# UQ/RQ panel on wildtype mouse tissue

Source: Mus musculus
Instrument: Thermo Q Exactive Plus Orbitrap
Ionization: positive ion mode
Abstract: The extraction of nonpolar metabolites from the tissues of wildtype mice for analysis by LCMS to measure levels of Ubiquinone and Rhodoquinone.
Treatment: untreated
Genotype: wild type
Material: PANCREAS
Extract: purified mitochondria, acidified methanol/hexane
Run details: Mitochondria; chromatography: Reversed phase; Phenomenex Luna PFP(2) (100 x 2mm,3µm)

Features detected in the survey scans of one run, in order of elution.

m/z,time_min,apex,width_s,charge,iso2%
761.039,2.01,3.3e4,2,-,-
805.564,2.01,5.1e4,2,-,-
861.633,2.01,4.2e4,2,-,-
729.559,2.01,3.6e4,13,-,-
822.542,2.01,7.1e4,5,-,-
802.556,2.01,6.2e4,2,-,-
851.564,2.01,5.3e4,1,-,-
750.586,2.01,3.3e4,1,-,-
928.763,2.01,3.1e4,3,-,-
816.567,2.02,5.2e4,2,1,-
894.549,2.02,3.5e4,1,-,-
884.534,2.02,7.7e4,2,-,-
864.535,2.02,3.9e4,3,-,-
878.560,2.02,7.2e4,1,-,-
929.576,2.02,3.2e4,1,-,-
854.563,2.02,3.2e4,1,-,-
819.595,2.02,3.1e4,0,-,-
873.564,2.03,4.0e4,1,-,-
891.456,2.03,3.3e4,1,-,-
861.514,2.03,7.0e4,43,-,-
907.619,2.03,5.4e4,2,-,-
800.533,2.03,5.4e4,1,-,-
879.528,2.03,3.2e4,2,-,-
818.527,2.03,7.8e4,1,-,-
656.563,2.03,3.1e4,3,-,-
819.583,2.03,4.4e4,1,-,-
928.585,2.04,4.6e4,3,-,-
821.581,2.04,3.7e4,2,-,-
829.557,2.04,3.6e4,3,-,-
770.570,2.04,8.0e4,6,-,-
852.537,2.04,4.0e4,1,-,-
926.530,2.04,3.8e4,1,-,-
861.636,2.04,3.7e4,2,-,-
733.573,2.04,8.3e4,3,-,-
802.565,2.04,4.8e4,1,-,-
891.465,2.05,4.8e4,3,-,-
851.565,2.05,5.8e4,2,-,-
750.582,2.05,3.4e4,1,-,-
885.551,2.05,7.5e4,8,-,-
873.555,2.05,3.9e4,2,-,-
687.202,2.05,3.4e4,6,-,-
831.566,2.05,3.8e4,5,-,-
878.549,2.05,6.7e4,1,-,-
881.515,2.06,4.6e4,1,-,-
901.557,2.06,3.6e4,3,-,-
931.516,2.06,3.5e4,1,-,-
805.563,2.06,6.8e4,2,-,-
721.582,2.06,6.9e4,4,-,-
845.540,2.07,4.8e4,3,-,-
750.582,2.07,3.5e4,1,-,-
794.069,2.07,3.1e4,3,-,-
777.557,2.07,6.2e4,2,-,-
868.541,2.07,3.8e4,4,-,-
780.054,2.07,3.5e4,6,-,-
851.552,2.07,4.9e4,2,-,-
761.039,2.07,4.0e4,2,-,-
862.528,2.07,8.0e4,1,-,-
849.553,2.08,4.4e4,4,-,-
794.572,2.08,8.6e4,3,-,-
788.054,2.08,3.1e4,3,-,-
781.060,2.08,4.3e4,6,-,-
861.639,2.08,3.5e4,1,-,-
843.559,2.08,3.4e4,3,-,-
926.556,2.08,3.5e4,1,-,-
794.582,2.09,7.8e4,1,-,-
733.578,2.09,7.9e4,2,-,-
656.562,2.09,3.7e4,1,-,-
892.501,2.10,6.1e4,3,-,-
797.083,2.10,3.1e4,2,-,-
780.057,2.10,3.3e4,2,-,-
794.570,2.11,9.9e4,4,-,-
824.610,2.11,5.7e4,4,-,-
885.554,2.11,8.0e4,0,-,-
886.540,2.11,5.8e4,4,-,-
805.568,2.11,4.4e4,1,-,-
816.567,2.11,5.7e4,6,1,-
907.614,2.11,5.1e4,1,-,-
854.583,2.11,3.1e4,2,-,-
873.566,2.11,3.9e4,3,-,-
928.589,2.11,5.0e4,4,-,-
733.581,2.12,8.3e4,1,-,-
891.465,2.12,4.2e4,2,-,-
851.558,2.12,6.6e4,2,-,-
863.536,2.12,5.5e4,3,-,-
761.819,2.12,5.4e4,2,-,-
926.524,2.12,5.0e4,2,-,-
852.547,2.12,4.2e4,1,-,-
846.547,2.12,4.2e4,4,-,-
794.074,2.12,3.2e4,1,-,-
771.578,2.13,4.8e4,3,-,-
893.478,2.13,4.7e4,1,-,-
884.543,2.13,7.3e4,8,-,-
821.579,2.13,3.5e4,1,-,-
678.474,2.13,3.1e4,4,-,-
759.072,2.13,3.1e4,2,-,-
822.543,2.13,6.9e4,5,-,-
903.568,2.13,4.7e4,12,-,-
824.539,2.13,6.3e4,4,-,-
893.463,2.13,3.2e4,1,-,-
863.538,2.14,5.5e4,1,-,-
849.547,2.14,3.6e4,1,-,-
820.584,2.14,6.5e4,4,-,-
795.575,2.14,4.9e4,6,-,-
742.563,2.14,3.5e4,0,-,-
600.505,2.14,5.5e4,18,-,-
823.550,2.14,3.8e4,1,-,-
861.631,2.15,5.5e4,2,-,-
820.602,2.15,6.6e4,2,-,-
734.921,2.15,5.2e4,1,-,-
831.567,2.15,4.0e4,3,-,-
851.566,2.15,6.7e4,1,-,-
692.503,2.15,3.4e4,1,-,-
892.516,2.15,6.5e4,3,-,-
788.054,2.15,3.6e4,2,-,-
779.563,2.16,6.9e4,14,-,-
819.601,2.16,4.6e4,2,-,-
928.763,2.16,3.1e4,1,-,-
852.549,2.16,5.0e4,1,-,-
600.508,2.16,4.7e4,1,-,-
780.051,2.16,4.0e4,2,-,-
942.488,2.16,3.3e4,1,-,-
891.462,2.16,5.1e4,2,-,-
822.545,2.16,4.9e4,2,-,-
911.554,2.16,1.0e5,39,-,-
875.487,2.16,9.0e4,18,-,-
907.598,2.16,6.8e4,5,-,-
691.499,2.16,6.0e4,2,-,-
735.786,2.16,5.4e4,2,-,-
863.527,2.16,5.2e4,2,-,-
932.499,2.16,3.8e4,1,-,-
825.525,2.16,3.6e4,1,-,-
849.554,2.17,5.8e4,1,-,-
755.569,2.17,4.3e4,6,-,-
789.015,2.17,3.9e4,2,-,-
898.731,2.17,3.4e4,1,-,-
703.549,2.17,3.3e4,14,-,-
842.580,2.17,1.1e5,89,-,-
738.586,2.17,9.2e4,25,-,-
735.846,2.17,8.4e4,26,-,-
851.555,2.17,8.4e4,6,-,-
862.542,2.17,7.9e4,1,-,-
795.574,2.17,5.1e4,1,-,-
928.599,2.17,4.4e4,3,-,-
824.541,2.18,6.7e4,1,-,-
761.212,2.18,6.5e4,18,-,-
833.242,2.18,3.3e4,1,-,-
817.556,2.18,5.4e4,0,-,-
919.543,2.18,4.4e4,2,-,-
742.560,2.18,7.1e4,2,-,-
801.554,2.18,8.2e4,4,-,-
928.764,2.18,4.8e4,2,-,-
631.559,2.18,3.8e4,2,-,-
861.620,2.19,9.5e4,2,-,-
816.678,2.19,9.5e4,1,-,-
723.500,2.19,3.7e4,3,-,-
862.641,2.19,4.9e4,2,-,-
924.736,2.19,4.6e4,3,-,-
761.359,2.19,1.0e5,12,-,-
754.556,2.19,9.4e4,8,-,-
849.556,2.19,8.1e4,3,-,-
742.568,2.19,8.7e4,3,-,-
626.479,2.19,8.2e4,1,-,-
782.272,2.19,8.0e4,4,-,-
884.543,2.19,7.2e4,9,-,-
762.226,2.19,3.2e4,1,-,-
948.737,2.19,5.5e4,4,-,-
830.571,2.20,1.0e5,3,-,-
952.775,2.20,3.6e4,1,-,-
861.637,2.20,9.6e4,1,-,-
810.914,2.20,7.7e4,4,-,-
822.549,2.20,6.7e4,2,-,-
740.555,2.20,6.4e4,3,1,-
614.397,2.20,4.8e4,4,-,-
605.459,2.20,3.9e4,1,-,-
646.478,2.20,3.2e4,1,-,-
753.557,2.20,9.4e4,79,-,-
761.819,2.20,6.3e4,5,-,-
755.554,2.20,4.8e4,2,-,-
896.706,2.20,4.6e4,2,-,-
729.560,2.20,3.7e4,3,-,-
733.570,2.20,1.0e5,3,-,-
723.492,2.20,6.6e4,1,-,-
907.597,2.20,5.7e4,1,-,-
795.584,2.20,5.0e4,2,-,-
862.537,2.21,7.1e4,1,-,-
723.498,2.21,4.9e4,1,-,-
615.407,2.21,3.4e4,1,-,-
825.547,2.21,6.9e4,1,-,-
900.556,2.21,6.4e4,29,-,-
645.485,2.21,6.1e4,3,-,-
756.836,2.21,4.7e4,2,-,-
861.620,2.21,8.8e4,3,-,-
881.511,2.21,8.7e4,9,-,-
918.544,2.21,8.2e4,19,1,-
846.545,2.21,4.6e4,1,-,-
733.577,2.21,9.1e4,2,-,-
810.282,2.21,9.0e4,2,-,-
626.477,2.21,8.5e4,1,-,-
802.562,2.21,7.8e4,4,-,-
903.568,2.21,5.1e4,1,-,-
678.477,2.21,3.5e4,2,-,-
852.555,2.21,5.4e4,4,-,-
842.579,2.22,1.1e5,24,-,-
878.567,2.22,8.3e4,3,-,-
820.588,2.22,6.4e4,2,-,-
941.488,2.22,5.8e4,17,-,-
886.518,2.22,5.7e4,1,-,-
761.039,2.22,4.9e4,1,-,-
623.502,2.22,4.3e4,16,-,-
928.600,2.22,4.0e4,2,-,-
882.598,2.22,3.4e4,1,-,-
824.538,2.22,8.1e4,3,-,-
745.582,2.22,6.5e4,32,-,-
803.556,2.22,5.1e4,5,-,-
834.256,2.22,4.5e4,2,-,-
743.572,2.22,4.3e4,4,-,-
864.661,2.22,3.4e4,3,-,-
845.540,2.22,8.3e4,9,-,-
788.918,2.22,7.8e4,2,-,-
706.549,2.22,5.5e4,8,-,-
891.446,2.22,3.6e4,2,-,-
952.781,2.22,3.6e4,1,-,-
805.560,2.22,8.2e4,9,-,-
901.571,2.22,3.5e4,2,-,-
880.510,2.22,8.7e4,3,-,-
846.541,2.23,5.0e4,1,-,-
781.061,2.23,4.5e4,1,-,-
862.513,2.23,9.2e4,1,-,-
830.563,2.23,6.3e4,4,-,-
942.493,2.23,3.5e4,1,-,-
729.560,2.23,3.2e4,2,-,-
780.054,2.23,4.3e4,2,-,-
946.572,2.23,3.1e4,1,-,-
600.507,2.24,6.6e4,8,-,-
868.540,2.24,4.0e4,4,-,-
794.584,2.24,9.1e4,1,-,-
823.546,2.24,3.5e4,4,-,-
767.052,2.24,5.1e4,4,-,-
893.466,2.24,4.1e4,1,-,-
886.534,2.25,6.0e4,4,-,-
907.598,2.25,4.6e4,6,-,-
926.552,2.25,4.2e4,1,-,-
753.554,2.25,7.9e4,11,-,-
845.550,2.25,5.8e4,1,-,-
863.537,2.25,5.2e4,1,-,-
903.566,2.25,4.9e4,8,-,-
825.532,2.25,3.8e4,2,-,-
687.202,2.25,3.4e4,10,-,-
733.591,2.25,8.1e4,1,-,-
795.578,2.25,4.9e4,5,-,-
773.074,2.25,3.3e4,6,-,-
851.554,2.25,6.3e4,4,-,-
862.513,2.26,8.2e4,1,-,-
802.553,2.26,5.6e4,2,-,-
912.543,2.26,5.3e4,3,-,-
834.251,2.26,5.0e4,4,-,-
772.078,2.26,3.2e4,2,-,-
880.496,2.26,8.6e4,21,-,-
892.522,2.26,7.2e4,3,-,-
828.561,2.26,6.8e4,3,-,-
788.919,2.26,6.5e4,1,-,-
823.536,2.26,3.1e4,1,-,-
631.557,2.26,3.1e4,21,-,-
733.581,2.27,9.3e4,1,-,-
862.525,2.27,9.2e4,16,-,-
890.592,2.27,4.5e4,1,-,-
759.072,2.27,3.1e4,4,-,-
907.590,2.27,4.4e4,1,-,-
894.554,2.27,3.7e4,2,-,-
882.503,2.27,3.1e4,2,-,-
875.485,2.27,7.9e4,12,-,-
816.567,2.28,4.9e4,4,-,-
928.584,2.28,4.8e4,16,-,-
655.566,2.28,7.0e4,42,-,-
931.516,2.28,3.8e4,2,-,-
820.584,2.28,5.8e4,1,-,-
733.590,2.28,7.2e4,2,-,-
886.537,2.28,6.1e4,1,-,-
777.555,2.28,5.7e4,1,-,-
601.516,2.28,3.1e4,7,-,-
831.564,2.29,3.5e4,2,-,-
794.563,2.29,7.1e4,1,-,-
821.571,2.29,3.9e4,2,-,-
864.553,2.29,3.7e4,1,-,-
941.480,2.29,4.8e4,1,-,-
891.473,2.30,4.4e4,0,-,-
863.514,2.30,6.9e4,3,-,-
846.543,2.30,3.8e4,1,-,-
863.531,2.30,5.1e4,3,-,-
849.557,2.30,4.6e4,3,-,-
817.558,2.30,5.0e4,14,-,-
891.459,2.30,3.5e4,1,-,-
794.573,2.30,8.1e4,1,-,-
874.720,2.30,7.0e4,5,-,-
818.526,2.31,7.3e4,1,-,-
926.522,2.31,4.5e4,1,-,-
843.557,2.31,3.5e4,2,-,-
794.071,2.31,3.1e4,4,-,-
828.566,2.31,6.4e4,1,-,-
892.495,2.31,5.5e4,1,-,-
931.503,2.31,3.5e4,1,-,-
678.475,2.31,3.1e4,17,-,-
820.567,2.31,5.0e4,0,-,-
882.511,2.31,4.0e4,1,-,-
824.608,2.32,5.0e4,5,-,-
852.542,2.32,3.5e4,4,-,-
777.562,2.32,5.3e4,2,-,-
890.592,2.32,4.3e4,6,-,-
900.546,2.32,4.6e4,1,-,-
912.541,2.32,4.6e4,1,-,-
733.595,2.33,6.3e4,4,-,-
828.553,2.33,4.4e4,1,-,-
770.576,2.33,6.4e4,3,-,-
820.586,2.33,5.5e4,1,-,-
892.515,2.33,4.8e4,2,-,-
873.554,2.33,3.8e4,2,-,-
846.550,2.33,3.6e4,1,-,-
968.500,2.33,3.1e4,1,-,-
738.593,2.33,5.4e4,1,-,-
868.550,2.33,4.2e4,2,-,-
865.538,2.33,3.1e4,3,-,-
821.565,2.33,3.7e4,3,-,-
886.544,2.33,6.5e4,1,-,-
600.506,2.33,4.7e4,1,-,-
654.551,2.33,3.1e4,4,-,-
819.584,2.34,4.4e4,4,-,-
828.565,2.34,5.0e4,1,-,-
823.554,2.34,3.4e4,3,-,-
802.554,2.34,5.1e4,2,-,-
799.534,2.34,6.2e4,1,-,-
912.562,2.34,5.3e4,1,-,-
805.573,2.34,3.3e4,1,-,-
863.515,2.34,5.7e4,2,-,-
884.544,2.35,6.4e4,1,-,-
903.587,2.35,4.8e4,1,-,-
908.523,2.35,3.1e4,2,-,-
861.496,2.35,7.3e4,1,-,-
721.582,2.35,5.7e4,1,-,-
925.509,2.35,7.1e4,52,-,-
893.476,2.35,3.8e4,3,-,-
883.518,2.36,4.0e4,2,-,-
864.536,2.36,4.7e4,3,-,-
772.529,2.36,6.7e4,2,-,-
820.581,2.36,5.4e4,4,-,-
879.557,2.36,3.4e4,1,-,-
761.039,2.36,3.1e4,2,-,-
750.587,2.37,3.3e4,2,-,-
825.614,2.37,3.2e4,2,-,-
907.613,2.37,5.6e4,1,-,-
878.555,2.37,6.1e4,1,-,-
600.513,2.37,5.8e4,5,-,-
926.528,2.37,4.3e4,5,1,-
810.912,2.37,3.4e4,2,-,-
846.552,2.37,3.4e4,1,-,-
882.503,2.37,3.2e4,2,-,-
776.564,2.38,9.9e4,8,-,-
861.494,2.38,6.4e4,1,-,-
874.718,2.38,6.3e4,2,-,-
886.537,2.38,5.7e4,1,-,-
759.069,2.38,3.3e4,4,-,-
852.547,2.38,3.7e4,2,-,-
772.597,2.38,5.6e4,3,-,-
802.539,2.39,4.4e4,1,-,-
733.591,2.39,6.3e4,2,-,-
819.584,2.39,4.1e4,1,-,-
884.545,2.39,6.4e4,5,-,-
868.542,2.39,3.5e4,11,-,-
820.593,2.39,4.9e4,2,-,-
892.513,2.39,4.7e4,2,-,-
822.544,2.39,7.6e4,21,-,-
845.536,2.39,4.9e4,1,1,-
901.539,2.39,3.9e4,2,-,-
797.083,2.39,3.3e4,11,-,-
861.518,2.40,6.8e4,1,-,-
828.554,2.40,5.6e4,5,-,-
803.553,2.40,3.3e4,2,-,-
799.537,2.40,6.2e4,2,-,-
772.530,2.40,6.1e4,2,-,-
654.551,2.40,3.2e4,6,-,-
873.561,2.40,3.8e4,5,-,-
931.513,2.40,3.7e4,3,-,-
824.607,2.41,4.9e4,3,-,-
738.583,2.41,5.8e4,3,-,-
823.548,2.41,4.1e4,6,-,-
846.541,2.41,4.0e4,7,1,-
762.881,2.41,3.6e4,2,-,-
655.566,2.41,6.7e4,17,-,-
892.499,2.41,4.2e4,1,-,-
810.912,2.41,3.4e4,2,-,-
802.563,2.41,4.8e4,3,-,-
830.565,2.42,3.6e4,1,-,-
878.547,2.42,6.7e4,9,-,-
851.549,2.42,5.5e4,2,-,-
900.551,2.42,4.9e4,8,1,-
851.567,2.42,5.2e4,3,-,-
600.504,2.42,4.0e4,1,-,-
893.475,2.42,3.9e4,3,-,-
818.039,2.43,3.1e4,6,-,-
863.517,2.44,6.2e4,10,-,-
845.543,2.44,5.7e4,3,-,-
